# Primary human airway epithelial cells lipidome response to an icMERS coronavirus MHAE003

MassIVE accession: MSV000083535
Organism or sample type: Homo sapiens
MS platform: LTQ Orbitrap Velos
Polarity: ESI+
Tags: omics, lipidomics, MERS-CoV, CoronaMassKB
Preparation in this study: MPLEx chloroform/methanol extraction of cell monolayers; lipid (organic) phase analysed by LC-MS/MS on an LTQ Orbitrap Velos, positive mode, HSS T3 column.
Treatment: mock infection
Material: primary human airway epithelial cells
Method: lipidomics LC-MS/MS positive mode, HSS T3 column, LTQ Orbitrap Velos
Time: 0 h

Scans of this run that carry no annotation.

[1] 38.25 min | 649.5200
(184.073,1.000); (185.077,0.289); (186.078,0.135)

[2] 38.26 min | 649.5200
(184.123,1.000); (185.108,0.388); (631.744,0.371); (186.139,0.236); (593.487,0.130)
(589.680,0.054); (632.697,0.052); (591.693,0.041); (586.558,0.035); (607.417,0.026)
(523.295,0.025); (537.486,0.024); (604.732,0.024); (550.084,0.021)

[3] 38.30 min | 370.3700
(195.036,1.000); (352.358,0.446); (310.346,0.159); (116.968,0.116); (329.006,0.088)
(296.331,0.077); (268.950,0.053); (310.997,0.050); (340.354,0.045); (270.315,0.028)
(353.043,0.027); (328.082,0.026); (111.116,0.024); (192.899,0.023)

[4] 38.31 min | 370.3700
(353.332,1.000); (329.218,0.924); (195.185,0.333); (295.044,0.324); (328.390,0.238)
(325.350,0.229); (167.159,0.175); (314.336,0.159); (312.385,0.110); (311.253,0.095)
(307.229,0.084); (125.047,0.065); (338.021,0.060); (244.216,0.054)

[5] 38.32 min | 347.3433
(135.124,1.000); (161.160,0.989); (330.142,0.900); (149.144,0.484); (177.230,0.305)
(179.179,0.255); (121.147,0.214); (311.298,0.173); (81.111,0.129); (152.880,0.123)
(135.904,0.114); (288.341,0.102); (107.090,0.101); (162.152,0.100)

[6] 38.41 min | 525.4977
(507.568,1.000); (508.592,0.585); (465.377,0.471); (467.557,0.353); (480.584,0.323)
(489.561,0.259); (493.746,0.253); (509.235,0.247); (466.383,0.179); (462.366,0.153)
(255.259,0.141); (506.748,0.137); (424.757,0.126); (517.276,0.115)

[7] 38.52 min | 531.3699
(513.612,1.000); (486.587,0.220); (512.801,0.186); (475.465,0.177); (473.717,0.162)
(474.530,0.151); (514.612,0.121); (522.381,0.101); (495.509,0.095); (499.369,0.078)
(471.702,0.075); (457.411,0.070); (496.447,0.068); (497.084,0.062)

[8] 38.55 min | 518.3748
(417.255,1.000); (361.193,0.618); (473.318,0.529)

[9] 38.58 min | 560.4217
(473.506,1.000); (541.536,0.570); (515.464,0.503); (542.511,0.494); (543.489,0.277)
(503.391,0.143); (498.487,0.116); (441.689,0.108); (475.419,0.101); (442.386,0.101)
(502.612,0.093); (474.190,0.084); (497.529,0.081); (222.203,0.075)

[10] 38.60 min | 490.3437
(473.679,1.000); (430.491,0.164); (481.691,0.154); (433.346,0.084); (391.282,0.081)
(414.485,0.070); (446.500,0.067); (315.060,0.065); (427.292,0.064); (364.424,0.063)
(372.884,0.061); (269.288,0.057); (439.790,0.057); (464.478,0.055)

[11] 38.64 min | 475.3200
(363.199,1.000); (362.197,0.605); (419.262,0.499); (361.191,0.151); (418.261,0.137)
(475.326,0.087); (306.133,0.053); (306.968,0.027); (437.715,0.027); (334.080,0.026)
(400.742,0.025); (191.993,0.025); (418.213,0.024); (221.136,0.021)

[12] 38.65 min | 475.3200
(419.403,1.000); (418.437,0.764); (417.495,0.120); (362.349,0.064); (420.067,0.060)
(363.354,0.056)

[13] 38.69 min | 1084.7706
(255.274,1.000); (227.264,0.450); (1067.998,0.274); (387.364,0.036); (359.441,0.032)
(1066.834,0.031); (256.160,0.031); (559.593,0.028); (841.847,0.026); (531.608,0.021)
(515.594,0.021)

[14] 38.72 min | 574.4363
(474.444,1.000); (473.435,0.719); (475.436,0.523); (517.579,0.385); (556.648,0.322)
(529.507,0.219); (227.262,0.204); (555.751,0.200); (515.623,0.191); (311.354,0.184)
(557.619,0.174); (516.585,0.174); (518.567,0.124); (301.327,0.088)

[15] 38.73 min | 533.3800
(474.541,1.000); (515.739,0.316); (514.788,0.065); (487.455,0.038); (489.652,0.030)
(445.713,0.030); (516.729,0.026); (449.379,0.024); (524.853,0.023)

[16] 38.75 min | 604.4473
(132.157,1.000); (586.647,0.402); (587.628,0.152); (492.581,0.123); (473.536,0.108)
(585.706,0.074); (546.641,0.070); (491.661,0.063); (568.686,0.061); (544.424,0.058)
(559.705,0.058); (265.322,0.056); (541.591,0.050); (341.392,0.050)

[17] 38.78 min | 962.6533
(944.788,1.000); (945.670,0.563); (699.682,0.298); (902.879,0.294); (931.202,0.276)
(845.987,0.266); (803.797,0.249); (904.942,0.231); (860.712,0.200); (723.432,0.180)
(888.662,0.179); (850.994,0.177); (904.049,0.176); (822.850,0.166)

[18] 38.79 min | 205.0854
(149.101,1.000); (187.215,0.628); (147.006,0.466); (188.241,0.326); (177.192,0.194)
(135.142,0.181); (150.010,0.170); (195.832,0.125); (164.103,0.096); (145.180,0.069)
(146.173,0.059); (169.127,0.050); (193.063,0.042); (64.934,0.029)

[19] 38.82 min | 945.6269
(473.449,1.000); (417.342,0.291); (361.278,0.235); (474.328,0.023); (305.179,0.020)

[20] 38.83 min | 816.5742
(631.794,1.000); (798.835,0.853); (702.710,0.276); (782.786,0.158); (184.085,0.130)
(390.405,0.109); (799.901,0.081); (675.850,0.058); (631.038,0.056); (780.817,0.047)
(482.550,0.044); (455.394,0.041); (456.419,0.039); (781.856,0.036)

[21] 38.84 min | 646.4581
(174.146,1.000); (628.573,0.817); (156.196,0.420); (629.609,0.170); (548.759,0.117)
(588.637,0.052); (566.887,0.033); (590.638,0.033); (583.644,0.033); (570.570,0.032)
(586.604,0.032); (627.087,0.027); (184.136,0.025); (174.900,0.022)

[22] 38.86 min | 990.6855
(972.643,1.000); (850.127,0.414); (928.761,0.353); (954.674,0.345); (828.683,0.307)
(927.662,0.251); (932.737,0.241); (903.651,0.238); (634.358,0.220); (935.095,0.220)
(831.841,0.200); (871.517,0.193); (654.405,0.188); (973.412,0.186)

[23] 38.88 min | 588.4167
(473.441,1.000); (530.495,0.956); (570.712,0.859); (571.644,0.592); (569.973,0.493)
(529.691,0.408); (528.513,0.302); (527.797,0.278); (545.584,0.265); (543.542,0.255)
(531.528,0.233); (525.574,0.222); (544.596,0.173); (553.464,0.159)

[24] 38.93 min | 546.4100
(473.486,1.000); (529.589,0.480); (474.473,0.207); (528.685,0.203); (527.642,0.119)
(490.497,0.066); (489.496,0.061); (503.604,0.041); (537.942,0.031); (483.539,0.027)
(499.693,0.023); (502.880,0.023); (501.565,0.021); (510.679,0.020)

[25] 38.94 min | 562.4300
(467.221,1.000); (544.592,0.425); (475.564,0.238); (543.707,0.236); (474.516,0.201)
(473.481,0.186); (545.526,0.148); (517.371,0.139); (500.544,0.120); (501.544,0.098)
(504.614,0.085); (518.508,0.084); (502.536,0.072); (503.544,0.070)

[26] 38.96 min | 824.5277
(765.784,1.000); (806.672,0.913); (781.781,0.467); (764.728,0.319); (807.617,0.226)
(184.162,0.226); (683.834,0.222); (710.869,0.184); (639.918,0.179); (788.910,0.170)
(737.991,0.146); (792.950,0.137); (701.820,0.136); (766.866,0.125)

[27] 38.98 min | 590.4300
(280.258,1.000); (573.632,0.625); (572.647,0.601); (530.572,0.127); (532.703,0.100)
(545.453,0.080); (571.721,0.066); (529.719,0.054); (281.085,0.051); (554.724,0.049)
(531.310,0.044); (582.724,0.041); (533.724,0.040); (527.388,0.038)

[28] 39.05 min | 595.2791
(578.234,1.000); (322.113,0.182); (576.806,0.092); (578.930,0.026); (535.530,0.023)

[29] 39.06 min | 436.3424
(419.485,1.000); (391.375,0.337); (418.710,0.159); (420.139,0.028)

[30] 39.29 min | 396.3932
(379.427,1.000); (337.308,0.246); (341.418,0.245); (338.402,0.239); (267.284,0.215)
(165.201,0.207); (125.118,0.195); (351.431,0.189); (95.020,0.177); (308.681,0.166)
(310.182,0.159); (361.357,0.152); (244.292,0.136); (295.286,0.122)
